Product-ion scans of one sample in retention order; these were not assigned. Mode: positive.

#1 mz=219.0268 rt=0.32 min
196.783 7
191.971 6
170.996 15
161.048 6
161.011 6
158.996 15
147.014 14
146.996 11
143.039 8
143.020 9
137.019 6
129.003 18
128.986 19
125.991 7
116.986 18
110.976 36
98.975 100
82.004 6

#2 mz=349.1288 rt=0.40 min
265.060 5
249.082 18
237.028 6
219.035 8
205.038 5
205.003 6
203.039 4
201.024 5
189.061 6
189.007 8
187.028 5
186.990 7
177.007 5
171.050 9
170.996 8
158.996 9
155.019 8
143.019 8
128.985 6
127.073 100
119.019 5
98.975 10

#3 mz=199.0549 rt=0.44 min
199.059 4
189.007 5
181.084 7
173.049 11
169.084 7
167.068 69
155.068 5
155.038 4
153.089 41
153.054 6
139.073 100
131.018 4
128.986 5
127.073 27
119.018 7
116.986 5
110.975 6
110.012 5
98.975 6
95.049 5
85.051 5
85.029 4

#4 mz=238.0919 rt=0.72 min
220.097 90
194.118 34
192.102 81
178.086 100
178.072 42
164.057 70
138.053 38
132.967 32
91.054 35
80.039 32

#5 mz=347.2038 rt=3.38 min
329.173 45
311.164 40
205.122 51
163.112 48
163.074 90
161.097 51
147.080 44
145.101 50
137.096 40
137.060 68
135.081 76
125.096 49
123.080 61
121.065 40
119.086 44
109.065 54
107.086 48
99.044 100
95.085 39
95.049 51
93.070 43
81.070 39

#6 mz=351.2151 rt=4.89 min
351.214 100
333.205 10
163.112 7
151.112 9
147.117 7
145.101 7
139.112 11
133.101 9
125.096 9
123.080 12
121.101 10
121.064 7
119.086 9
111.080 8
109.101 9
109.065 11
107.085 13
105.070 7
99.044 9
95.086 15
93.070 12
81.070 9

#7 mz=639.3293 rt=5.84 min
639.330 100
621.407 6
465.244 7
451.232 11
423.199 8
250.820 4
239.125 14
211.094 7
145.101 6
127.112 5
125.096 11
121.101 5
111.080 7
109.101 5
107.086 10
106.004 4
97.101 5
95.085 7
86.985 4
83.086 5
81.070 6

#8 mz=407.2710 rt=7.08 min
407.276 100
389.308 7
371.295 11
292.789 6
153.091 6
145.101 7
121.102 6
119.894 7
109.101 8
95.086 9
94.123 6
81.070 6

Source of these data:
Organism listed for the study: Homo sapiens
Instrument: Q Exactive
Preparation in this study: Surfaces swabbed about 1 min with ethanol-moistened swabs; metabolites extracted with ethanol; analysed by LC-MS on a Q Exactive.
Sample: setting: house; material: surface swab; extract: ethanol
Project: Homechem LCMS data
Keywords: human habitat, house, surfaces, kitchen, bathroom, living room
